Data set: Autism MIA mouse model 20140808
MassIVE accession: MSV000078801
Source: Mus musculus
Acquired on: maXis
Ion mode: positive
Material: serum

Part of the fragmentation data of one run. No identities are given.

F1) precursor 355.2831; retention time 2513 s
{355.2838, 100} / {338.3555, 24} / {337.6646, 14} / {235.1659, 13} / {231.0795, 12} / {268.2636, 12} / {185.1088, 11} / {190.8777, 11} / {331.3106, 10} / {353.3609, 10} / {342.2032, 8} / {114.0891, 6} / {237.1185, 6} / {248.2476, 6} / {267.1510, 4}

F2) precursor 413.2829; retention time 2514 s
{413.2830, 100} / {339.2192, 77} / {184.0687, 58} / {337.2226, 52} / {157.0113, 51} / {385.9484, 51} / {241.0910, 48} / {131.8843, 40} / {411.3463, 35} / {242.0057, 25} / {381.6866, 9}

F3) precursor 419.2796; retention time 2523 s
{410.8490, 100} / {354.2761, 95} / {321.1431, 61} / {292.2684, 52} / {146.9854, 43} / {274.0714, 35}

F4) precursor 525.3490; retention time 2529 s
{522.5836, 100} / {500.8430, 86} / {267.1917, 75} / {184.0731, 71} / {203.1726, 66} / {483.1835, 66} / {522.6172, 55} / {452.8517, 52} / {297.3411, 50} / {523.5955, 48} / {189.1525, 46} / {497.7328, 46} / {520.5601, 45} / {487.2438, 39} / {522.0355, 21} / {485.9411, 14} / {287.9631, 11}

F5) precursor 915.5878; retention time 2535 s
{912.5775, 100} / {625.5136, 64} / {493.0706, 61} / {911.5959, 58} / {651.1046, 55} / {120.0177, 52} / {912.6204, 50} / {177.1186, 47} / {147.0920, 45} / {809.6036, 45} / {191.1364, 43} / {341.2253, 42} / {621.2798, 42} / {317.2150, 41} / {808.6566, 41} / {283.1796, 40} / {877.5280, 39} / {208.1439, 38} / {262.1821, 38} / {900.5674, 38} / {117.0927, 36} / {376.9000, 36} / {841.5432, 35} / {184.0713, 34} / {696.4309, 34} / {808.5894, 34} / {885.5690, 34} / {146.9861, 33}

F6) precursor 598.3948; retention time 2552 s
{598.3889, 100} / {595.4182, 24} / {171.1228, 19} / {421.2683, 18} / {234.1507, 18} / {412.9070, 18} / {541.3154, 18} / {346.2268, 17} / {596.7401, 17} / {437.7930, 16} / {595.8646, 16} / {263.1673, 15} / {566.3824, 15} / {595.7529, 14} / {244.1688, 14} / {592.3701, 14} / {179.1190, 13} / {208.1461, 13} / {446.2628, 13} / {191.1215, 13} / {431.2689, 13} / {243.1197, 13} / {332.2192, 13} / {550.3371, 13} / {177.0095, 13} / {410.2566, 12} / {283.2523, 12} / {198.9830, 12}

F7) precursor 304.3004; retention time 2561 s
{91.0532, 100} / {137.0016, 94} / {212.2355, 80}

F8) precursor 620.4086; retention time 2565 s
{620.4152, 100} / {202.1233, 21} / {347.8204, 15} / {220.2518, 15} / {355.9781, 15} / {302.2049, 14} / {617.0998, 14} / {395.2317, 13} / {572.0007, 13} / {377.7456, 13} / {327.2157, 13} / {331.2241, 13} / {538.6738, 13} / {151.0931, 12} / {333.3663, 12} / {236.1730, 12} / {334.4018, 12} / {267.8336, 12} / {244.8037, 11} / {387.8880, 11} / {426.7552, 11} / {571.8391, 11} / {101.0586, 11} / {336.7148, 11} / {508.3177, 11} / {131.0907, 11} / {273.1675, 11} / {307.1982, 11}

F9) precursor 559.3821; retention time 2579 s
{559.3751, 100} / {534.3425, 24} / {501.3864, 20} / {556.1220, 20} / {513.3900, 19} / {490.2951, 18} / {557.4415, 17} / {266.9028, 15} / {292.2306, 15} / {353.7032, 15} / {147.1034, 14} / {431.7476, 14} / {277.1808, 12} / {557.3607, 11} / {557.4780, 11} / {295.0554, 10} / {515.1035, 9} / {551.6995, 9} / {556.9382, 8}

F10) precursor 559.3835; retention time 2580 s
{559.3824, 100} / {221.0777, 15} / {556.3179, 14} / {343.2059, 13} / {557.3408, 13} / {396.3158, 13} / {279.1402, 12} / {513.3737, 12} / {353.8933, 12} / {266.7658, 11} / {501.3632, 11} / {525.2429, 11} / {271.1617, 11} / {281.0371, 11} / {397.3021, 11} / {314.2029, 9} / {525.3568, 9} / {304.0021, 9} / {517.4700, 9} / {557.4113, 8} / {315.9288, 8} / {277.2101, 7} / {294.2425, 7} / {419.3878, 7} / {231.1142, 6} / {548.6389, 5} / {246.0453, 5}

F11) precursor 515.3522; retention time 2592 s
{515.3517, 100} / {183.0957, 18} / {427.3144, 16} / {513.3492, 16} / {469.3986, 15} / {513.3680, 15} / {513.4177, 14} / {426.8994, 13} / {459.3292, 12} / {431.1994, 8} / {513.3011, 8} / {445.0252, 7} / {107.1444, 2} / {326.7336, 2}

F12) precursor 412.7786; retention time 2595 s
{337.1974, 100} / {248.3002, 50} / {319.1961, 50} / {400.8747, 48} / {338.2009, 47} / {259.1381, 42} / {159.7988, 40} / {362.2401, 40} / {359.2565, 38} / {305.3256, 36} / {355.2126, 34} / {392.7744, 34} / {412.7821, 30} / {311.2994, 29} / {343.1409, 27} / {365.1790, 27} / {410.4302, 24} / {411.2725, 22} / {337.2435, 13} / {353.2590, 9} / {125.9979, 5}

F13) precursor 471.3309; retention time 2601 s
{471.3254, 100} / {413.3262, 35} / {439.4911, 27} / {190.9589, 25} / {331.4106, 25} / {380.3141, 25} / {419.2495, 25} / {468.3030, 22} / {401.3034, 22} / {391.8436, 20} / {468.1352, 19} / {379.3027, 18} / {469.3622, 15} / {425.3337, 12} / {457.1522, 8}

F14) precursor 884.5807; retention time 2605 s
{876.5638, 100} / {882.6041, 83} / {598.8992, 74} / {253.1632, 69} / {275.1673, 67} / {615.5042, 65} / {208.0016, 63} / {870.3199, 63} / {881.5717, 63} / {856.2050, 62} / {432.7712, 61} / {761.4875, 61} / {344.1931, 60} / {863.0143, 60} / {302.7062, 58} / {648.4717, 58} / {813.7640, 58} / {699.5390, 57} / {860.6443, 57} / {252.1550, 56} / {362.2304, 56} / {454.7776, 55} / {484.9494, 55} / {199.1027, 54} / {247.8290, 54} / {808.5778, 54} / {810.5864, 53} / {858.6256, 53}

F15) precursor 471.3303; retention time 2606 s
{471.3263, 100} / {135.0071, 14} / {468.8056, 13} / {198.1863, 13} / {416.3344, 13} / {321.8403, 13} / {456.1909, 11} / {159.8356, 11} / {145.8779, 11} / {171.0179, 11} / {469.3396, 10} / {265.9540, 10} / {377.1673, 9} / {298.8371, 8} / {412.9252, 8} / {468.9735, 7} / {328.1564, 5} / {299.1706, 2}

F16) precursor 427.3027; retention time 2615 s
{427.3062, 100} / {425.2760, 26} / {425.3601, 24} / {324.6594, 23} / {273.1114, 22} / {387.2847, 21} / {179.1326, 19} / {245.1676, 17} / {190.1609, 14} / {422.7150, 13} / {384.3593, 13} / {410.5029, 6} / {320.8086, 5} / {219.9625, 3}

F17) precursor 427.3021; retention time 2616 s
{427.3038, 100} / {424.2452, 19} / {307.7243, 18} / {412.9762, 17} / {425.2834, 17} / {215.0883, 16} / {407.4186, 15} / {425.3518, 15} / {310.7139, 14} / {357.1566, 14} / {269.2507, 12} / {226.9594, 12} / {353.1956, 8} / {184.7866, 3}

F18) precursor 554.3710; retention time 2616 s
{554.3727, 100} / {552.3935, 47} / {184.0694, 45} / {551.8502, 35} / {373.2370, 31} / {515.2445, 29} / {251.1818, 24} / {518.3002, 24} / {185.0894, 23} / {550.6290, 23} / {216.1833, 22} / {272.2740, 21} / {518.3636, 21} / {369.3289, 21} / {506.6910, 21} / {552.6072, 21} / {261.2133, 20} / {552.6888, 20} / {367.2149, 19} / {551.3618, 18} / {329.1858, 16} / {552.4343, 16} / {258.1212, 15} / {551.6355, 15} / {518.3319, 15} / {548.3012, 14} / {492.3986, 12} / {545.8223, 11}

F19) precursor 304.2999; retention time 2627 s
{304.3035, 100} / {126.1182, 24} / {212.2382, 22} / {262.2420, 20} / {114.9887, 19} / {278.8782, 12} / {56.9077, 8} / {248.0083, 3}

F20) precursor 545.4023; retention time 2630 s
{545.4001, 100} / {543.8602, 14} / {542.4005, 10} / {482.6750, 9} / {191.1481, 9} / {207.0935, 8} / {282.9163, 8} / {542.3171, 8} / {378.9921, 7} / {519.3342, 7} / {177.1066, 7} / {542.2616, 6} / {391.2524, 6} / {543.2390, 6} / {543.3663, 6} / {375.1271, 6} / {497.8731, 6} / {298.3491, 6} / {543.4044, 6} / {342.3584, 5} / {539.9396, 5} / {541.1601, 5} / {512.0687, 5} / {461.2288, 5} / {543.4661, 5} / {95.0278, 5} / {150.0525, 5} / {376.2679, 5}

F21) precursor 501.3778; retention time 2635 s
{501.3766, 100} / {234.2878, 8} / {481.3811, 7} / {419.0065, 6} / {384.2959, 6} / {361.1848, 6} / {395.3281, 6} / {461.7140, 6} / {413.1981, 6} / {498.3152, 5} / {499.3608, 5} / {243.1260, 5} / {381.7048, 5} / {399.8202, 5} / {347.1044, 4} / {344.6747, 4} / {496.5102, 4} / {497.4855, 4} / {350.8859, 3} / {493.7891, 3}

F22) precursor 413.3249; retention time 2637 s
{413.3238, 100} / {411.1547, 15} / {410.4817, 14} / {378.1501, 13} / {343.1733, 12} / {364.0278, 12} / {406.9401, 12} / {278.0156, 12} / {398.7348, 12} / {142.9227, 11} / {379.1212, 11} / {203.0934, 11} / {319.2177, 10} / {172.9194, 10} / {409.2458, 9} / {319.1857, 8} / {411.4935, 7} / {194.8781, 6} / {306.2220, 6} / {401.1167, 6} / {255.0089, 2}

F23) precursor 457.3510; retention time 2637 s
{457.3457, 100} / {375.9066, 9} / {455.3304, 9} / {311.2986, 8} / {304.1723, 7} / {454.2389, 7} / {274.6967, 6} / {409.1088, 6} / {432.2928, 6} / {454.4102, 6} / {455.8015, 6} / {156.1470, 5} / {417.3262, 5} / {451.2071, 4} / {455.2541, 4} / {331.9939, 1} / {422.0148, 1}

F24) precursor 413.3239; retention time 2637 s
{413.3228, 100} / {371.1720, 13} / {297.2691, 12} / {394.9359, 10} / {140.9540, 8} / {406.1581, 8} / {399.3503, 8} / {283.1481, 7} / {408.7148, 4} / {297.2383, 2}

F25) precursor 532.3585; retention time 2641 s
{532.3600, 100} / {530.4050, 22} / {529.8190, 22} / {164.1126, 21} / {430.4339, 18} / {198.9684, 16} / {529.3795, 15} / {422.3085, 14} / {487.3530, 14} / {529.4214, 14} / {528.5474, 14} / {511.3006, 13} / {530.8264, 13} / {530.3729, 12} / {530.4462, 12} / {385.3094, 11} / {493.4473, 11} / {496.3092, 11} / {322.2334, 8} / {527.6746, 8}

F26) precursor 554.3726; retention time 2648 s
{554.3702, 100} / {552.3887, 18} / {511.2704, 13} / {142.9347, 11} / {355.7032, 11} / {280.6945, 10} / {313.2069, 9} / {202.1284, 9} / {551.9147, 8} / {240.1954, 8} / {449.4734, 8} / {552.1155, 8} / {154.8306, 7} / {270.2823, 7} / {403.2305, 7} / {549.6887, 7} / {287.1643, 6} / {453.8811, 6} / {551.6344, 6} / {104.1135, 5} / {529.7837, 5} / {253.1485, 5}

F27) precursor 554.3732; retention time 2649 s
{554.3698, 100} / {551.3679, 25} / {125.0022, 18} / {336.2547, 18} / {133.0787, 17} / {104.1055, 16} / {552.3759, 15} / {551.8938, 15} / {142.9301, 14} / {185.0651, 13} / {542.1677, 13} / {551.6246, 13} / {551.4345, 12} / {552.5884, 11} / {552.6866, 11} / {184.0696, 11} / {511.2802, 11} / {552.3938, 11} / {511.3117, 10} / {512.2878, 10} / {537.3724, 10} / {534.3850, 9} / {552.2894, 9} / {552.8268, 8} / {552.6399, 8} / {481.3116, 8}

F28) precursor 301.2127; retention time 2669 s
{301.2111, 100} / {91.0507, 31} / {212.2446, 18} / {212.2663, 18} / {299.2096, 14} / {248.8918, 13} / {156.0826, 13} / {170.9978, 12} / {194.1738, 11} / {241.1609, 11} / {265.0706, 11} / {131.9683, 9} / {261.1421, 9} / {220.9954, 7} / {191.9966, 6} / {153.9436, 2} / {187.7796, 2}

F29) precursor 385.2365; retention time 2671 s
{385.2393, 100} / {383.3308, 16} / {155.1453, 15} / {170.0063, 14} / {120.9626, 13} / {383.2657, 12} / {288.1193, 11} / {383.2023, 11} / {383.2958, 9} / {383.2587, 9} / {345.2069, 9} / {247.0298, 6}

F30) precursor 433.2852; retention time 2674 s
{433.2866, 100} / {375.2046, 54} / {217.1318, 37} / {350.2015, 35} / {133.0903, 34} / {93.0731, 32} / {176.8935, 32} / {345.3475, 31} / {418.2626, 30} / {215.1264, 28} / {171.1049, 27} / {216.1254, 27} / {198.9891, 27} / {416.2627, 26} / {431.3462, 26} / {159.9523, 26} / {348.1876, 25} / {210.0903, 24} / {216.1718, 24} / {431.2946, 23} / {218.1468, 22} / {337.1928, 22} / {306.1708, 21} / {349.2012, 21} / {390.2018, 21} / {212.1358, 21} / {169.8950, 20} / {187.9382, 20}
